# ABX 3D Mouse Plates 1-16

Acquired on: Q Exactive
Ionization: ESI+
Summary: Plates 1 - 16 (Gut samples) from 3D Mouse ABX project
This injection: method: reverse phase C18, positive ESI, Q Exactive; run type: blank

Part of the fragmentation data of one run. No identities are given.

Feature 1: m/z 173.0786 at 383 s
mz,I(rel)
173.0788,100
113.9639,49
159.0135,41
131.9744,25
130.9825,10
116.9663,8
159.9696,7
144.9978,7
72.9375,6
141.9588,6
90.9478,5
112.9668,4
156.9977,4
128.0195,3
96.9629,3
56.9428,2
158.0173,2
104.9635,2
160.0137,2
80.9453,1
109.1014,1
135.9565,1
111.9687,1
100.0758,1
127.9797,1
145.9899,1
158.9727,1
108.9584,1

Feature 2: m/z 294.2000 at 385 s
mz,I(rel)
123.0243,100
124.0276,17
197.0603,11
165.0182,10
121.0287,10
149.0236,4
198.0633,4
149.0599,4
95.0492,3
122.0324,3
141.0005,3
81.0702,3
84.9599,3
149.8996,3
153.0701,2

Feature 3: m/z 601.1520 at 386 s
mz,I(rel)
121.0287,100
409.1083,41
583.1365,17
489.0962,10
410.1101,9
503.1507,9
201.0186,7
219.0292,3
333.0749,3
507.1107,2

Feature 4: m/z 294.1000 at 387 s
mz,I(rel)
123.0243,100
294.1010,21
197.0598,11
124.0277,10
121.0286,5
149.0238,5
165.0187,5
198.0632,5
122.0321,4

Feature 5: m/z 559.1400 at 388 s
mz,I(rel)
121.0286,100
409.1075,20
503.1495,18
559.1392,15
487.1569,6
105.0336,4
428.1259,4
353.4338,4
149.0009,3
210.1557,3
457.4173,3
186.8905,3

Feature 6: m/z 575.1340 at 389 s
mz,I(rel)
121.0287,100
503.1497,36
409.1078,16
531.1449,9
185.1147,5
504.1537,4
122.0320,3
410.1106,3
437.1024,2

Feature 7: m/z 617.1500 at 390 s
mz,I(rel)
121.0287,100
503.1504,24
409.1069,14
234.7564,7
89.0599,6
135.0311,5

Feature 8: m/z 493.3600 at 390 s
mz,I(rel)
250.1783,100
266.1727,48
121.0289,13
251.1820,5
213.0544,4
132.9881,4
460.7202,4
331.0452,3
376.8624,3

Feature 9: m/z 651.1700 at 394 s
mz,I(rel)
121.0288,100
197.0607,45
409.1072,31
213.0554,11
579.1780,11
651.1629,10
241.0495,9
62.9821,6
269.0444,6
81.0337,6
210.9086,6
339.9084,5
371.3244,5
116.1228,5
192.9489,5
86.8973,5
60.9042,5

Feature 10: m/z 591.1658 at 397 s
mz,I(rel)
121.0286,100
503.1497,48
409.1075,17
504.1532,8
213.0550,3
333.0763,3
519.1439,2

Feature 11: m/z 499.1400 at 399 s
mz,I(rel)
121.0287,100
409.1079,54
427.1185,54
428.1207,7
310.8922,5
156.9483,5

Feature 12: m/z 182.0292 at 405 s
mz,I(rel)
105.9632,100
159.0135,97
149.0237,96
84.9599,60
163.0393,49
130.9823,15
165.0222,14
102.9703,14
113.9639,13
150.0270,12
144.9977,12
116.9663,11
149.9531,11
167.9638,10
156.0171,10
164.0711,10
90.9478,9
164.0437,8
120.9811,8
136.0759,7
134.9967,7
156.9978,7
95.0494,6
105.0338,6
109.0653,6
131.9743,5
122.9744,4
160.0143,4

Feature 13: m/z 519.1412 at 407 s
mz,I(rel)
121.0286,100
519.1481,42
409.1057,29
213.0552,27
135.0444,21
333.0768,20
137.0236,6
425.1010,3
328.0293,3
66.0052,2

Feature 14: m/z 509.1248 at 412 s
mz,I(rel)
121.0286,100
123.0243,73
409.1077,58
124.0278,22
509.1271,20
99.0077,9
491.1100,8
122.0317,7
410.1090,7
383.1292,7
215.0710,6
333.0779,6
412.1052,5
250.1798,5
447.2471,5
395.1262,5
358.9053,4
259.0239,4
90.9238,4
71.0464,3

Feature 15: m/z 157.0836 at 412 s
mz,I(rel)
84.9600,100
102.9705,23
157.0844,20
62.9822,16
120.9811,13
111.9686,9
143.9966,5
102.0916,4
56.9654,4
129.9788,4
95.0492,3
97.1016,3
58.0657,3
97.0649,2
69.0704,2
125.9857,2

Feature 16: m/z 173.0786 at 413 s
mz,I(rel)
173.0788,100
159.0134,58
113.9639,41
131.9744,23
130.9822,15
116.9663,12
144.9977,11
72.9375,7
159.9695,7
156.9978,6
141.9588,5
90.9478,4
128.0194,3
112.9666,3
160.0139,3
96.9629,3
158.0171,2
80.9453,2
56.9428,2
104.9635,2
131.9540,1
100.0760,1
154.9802,1

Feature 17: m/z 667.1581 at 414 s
mz,I(rel)
121.0286,100
213.0553,80
409.1086,58
595.1770,32
623.1724,23
197.0608,19
241.0503,17
579.1817,6
443.8652,6
524.0801,6
368.3838,5
501.1307,5
283.7814,5
516.1664,5

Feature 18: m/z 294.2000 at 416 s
mz,I(rel)
123.0243,100
124.0278,24
165.0185,16
197.0602,9
95.0494,9
149.0235,5
141.0011,4
57.0704,4
121.0288,4
149.0603,4
122.0321,4
198.0632,3
81.0704,3
84.9599,3
93.0700,3
55.0548,2
154.0787,2
149.8989,2
71.0860,2
163.0394,2
56.9652,2
153.0703,2

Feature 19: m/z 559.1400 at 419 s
mz,I(rel)
121.0286,100
409.1077,14
559.1428,11
503.1478,10
151.0765,3
122.0318,3
213.0553,3
89.0595,3
487.1526,3
54.0516,3
144.0231,3
56.9024,2

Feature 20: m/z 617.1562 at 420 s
mz,I(rel)
121.0285,100
409.1089,16
503.1506,12
537.9036,10
504.1499,9
617.1514,8
89.0597,7
69.8873,6
68.0218,6

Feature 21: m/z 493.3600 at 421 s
mz,I(rel)
250.1783,100
266.1733,48
121.0286,19
493.3628,5
142.8865,4
251.1832,4

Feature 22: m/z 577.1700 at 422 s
mz,I(rel)
121.0287,100
577.1660,79
409.1082,44
505.1452,21
195.0447,16
504.1503,14
122.0321,12
410.1123,10
123.0244,8
411.1068,7
149.0237,3
506.1529,3
168.0572,2

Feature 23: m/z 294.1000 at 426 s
mz,I(rel)
123.0243,100
294.0978,19
124.0278,13
197.0598,12
165.0186,6
149.0237,5
121.0289,4
198.0637,3
122.0319,2
95.0492,2

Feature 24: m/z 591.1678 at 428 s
mz,I(rel)
121.0286,100
503.1493,43
409.1072,21
504.1512,8
559.1403,5
333.0768,3
122.0317,2

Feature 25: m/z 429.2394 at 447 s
mz,I(rel)
123.0243,100
121.0286,51
411.1046,34
122.0320,18
410.1112,16
333.0767,15
311.2954,14
334.0804,14
309.2789,13
412.1083,9
335.0819,5
310.2837,5
325.3304,5
111.0443,5
210.1856,3
392.3144,3
83.0858,2
317.1366,2
249.1124,2
98.9846,2

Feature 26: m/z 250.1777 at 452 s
mz,I(rel)
219.0480,100
141.0007,51
250.1781,42
95.0493,34
161.0966,8
53.0399,5
105.0449,4
232.0775,3
77.0400,3
98.9853,2

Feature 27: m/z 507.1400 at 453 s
mz,I(rel)
123.0243,100
121.0286,37
507.1420,27
122.0319,11
411.1039,8
412.1070,7
124.0278,6
475.3520,5
413.1085,3
80.9482,2

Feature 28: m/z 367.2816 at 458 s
mz,I(rel)
367.2827,100
197.0600,64
284.2950,11
96.0183,8
198.0631,7
209.1153,6
322.3108,5
285.2981,4
165.0890,3
141.0702,3
95.0858,2
57.0706,2
81.0701,2
180.1123,2
83.0858,2
89.0599,2
71.0859,2
55.0547,1
69.0702,1
195.0997,1

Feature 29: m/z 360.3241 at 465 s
mz,I(rel)
360.3245,100
129.0185,52
185.0812,26
240.2330,10
57.0703,4
241.2355,4
157.0136,3
91.0544,2
93.0368,1
95.0853,1
89.0599,1
255.2327,1
85.1014,1
83.0856,1

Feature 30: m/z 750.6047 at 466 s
mz,I(rel)
413.2670,100
301.1411,12
414.2711,10
189.0162,3
171.0054,3

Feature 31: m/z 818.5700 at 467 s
mz,I(rel)
427.2813,100
413.2669,85
428.2841,50
414.2698,32
426.2206,21
427.2220,17
301.1407,13
315.1567,8
425.2158,7
62.9822,6
429.2939,5
133.0855,4
59.0498,4
701.5862,4
436.7913,4
89.0601,4
428.7570,4
89.0040,4
55.0548,3

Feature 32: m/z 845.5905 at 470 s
mz,I(rel)
413.2673,100
455.3141,78
301.1414,13
456.3186,8
414.2698,8
189.0159,4
426.2209,4
425.2175,2

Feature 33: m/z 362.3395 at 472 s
mz,I(rel)
129.0185,100
362.3404,92
185.0811,40
90.9767,22
57.0705,21
251.1249,19
130.0219,18
186.0844,11
139.0012,11
62.9821,10
158.9644,9
149.0233,9
89.0597,5
344.9791,4
157.0134,4
71.0858,3
184.9796,3
57.0729,3
121.0283,3
231.0854,3
318.3800,2
131.0232,2

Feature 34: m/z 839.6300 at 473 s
mz,I(rel)
449.3610,100
413.2672,94
394.3481,55
414.2705,32
447.3452,28
393.2978,28
448.3484,22
59.0497,10
301.1421,9
469.3297,8
415.2741,8
121.0286,6
64.9784,5
235.2587,5
89.9814,5
317.7143,5
62.9821,5
355.9824,5
116.8671,4
59.0124,4
56.0388,4

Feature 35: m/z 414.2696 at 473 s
mz,I(rel)
414.2704,100
301.1411,58
189.0162,23
302.1445,17
171.0056,15
190.0199,3
60.0450,2
172.0091,2
396.4215,2
111.0441,2

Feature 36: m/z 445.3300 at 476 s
mz,I(rel)
143.0164,100
55.0184,59
115.0214,27
175.0427,13
89.0057,12
193.0532,3
413.2658,3
144.0199,2
71.0860,2

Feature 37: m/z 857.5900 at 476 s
mz,I(rel)
467.3175,100
413.2674,11
468.3205,10

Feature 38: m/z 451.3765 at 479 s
mz,I(rel)
451.3767,100
60.0813,22
61.0845,1
60.0561,1
62.9821,1
89.0599,1

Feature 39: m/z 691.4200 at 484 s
mz,I(rel)
413.2667,100
301.1413,58
301.0764,16
414.2708,12
302.1429,4
156.9477,3
304.3181,3
252.2713,2
62.9821,2
338.7810,2
146.0434,2

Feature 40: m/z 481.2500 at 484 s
mz,I(rel)
413.2679,100
301.1405,13
62.9821,13
414.2711,11
121.0284,6
90.0914,5
89.0597,4
57.0704,4
288.1542,4
210.1853,4
184.9805,4
81.0699,3
358.6794,3
227.2008,3
62.8996,3
171.0053,3
156.9486,3
264.1233,3
110.0777,3
163.8709,3

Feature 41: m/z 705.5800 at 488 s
mz,I(rel)
705.5851,100
184.0736,30
413.2683,14
338.1203,8
232.8515,7
260.8126,7
80.8702,7
59.0492,7
190.9829,7
217.2731,6
58.9454,6
56.8928,5

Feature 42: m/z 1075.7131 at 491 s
mz,I(rel)
413.2672,100
685.4371,77
301.1416,14
686.4394,11
414.2700,7
189.0164,4

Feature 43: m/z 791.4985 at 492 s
mz,I(rel)
121.0286,100
129.0525,23
685.4374,19
320.2191,5
129.1024,5
191.0305,4
62.9821,4

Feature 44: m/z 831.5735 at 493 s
mz,I(rel)
413.2669,100
441.2986,78
301.1410,12
442.2999,9
414.2700,7
189.0167,3
59.0497,3
62.9822,3
654.7947,3
322.9736,2
725.3893,2
345.4240,2

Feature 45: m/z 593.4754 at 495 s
mz,I(rel)
593.4741,100
90.9769,18
121.0280,5
62.9821,5
89.0598,2
310.3099,2
559.3281,2
365.9486,1
343.0067,1
179.8233,1
84.1139,1

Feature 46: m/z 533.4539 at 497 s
mz,I(rel)
533.4554,100
227.2009,21
142.9484,15
255.2323,15
89.0599,6
256.2365,6
62.9822,5
413.2624,4
184.9793,4
248.9571,4
446.1418,3
507.6007,3
123.1239,3
324.0157,3
94.9900,3
93.9035,3
83.9867,3
66.8826,3
58.9294,2

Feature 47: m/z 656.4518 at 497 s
mz,I(rel)
266.1729,100
267.0609,11
413.2681,11
62.9822,6
456.5012,4
80.9478,4
189.1120,3
59.0496,3

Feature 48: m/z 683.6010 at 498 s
mz,I(rel)
143.0164,100
55.0184,62
89.0057,39
115.0213,33
161.0264,7
283.2628,5
62.9822,4
73.0288,4
91.0575,4
359.0296,4
57.0704,4
371.0962,3
115.0760,3
332.7960,3
547.4534,3

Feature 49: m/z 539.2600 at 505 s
mz,I(rel)
62.9822,100
148.9826,53
282.2772,20
57.0703,11
147.9982,8
81.0703,5
71.0859,4
109.1012,4
283.2859,4
301.0609,4
97.1013,3
413.2667,3
83.0859,3
91.0574,3
95.0854,3
85.1014,3
67.0545,3
254.2458,3
59.9402,2
80.9482,2
123.1177,2
180.9654,2

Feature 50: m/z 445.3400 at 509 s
mz,I(rel)
413.2674,100
143.0164,91
55.0184,46
115.0214,28
414.2692,15
301.1408,13
175.0428,12
89.0057,9
91.0573,5
62.9821,5
189.0166,5
171.0050,5
359.0295,5
89.0601,2

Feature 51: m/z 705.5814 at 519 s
mz,I(rel)
705.5830,100
413.2704,17
357.7019,3
62.9822,3
184.9801,3
166.1730,3
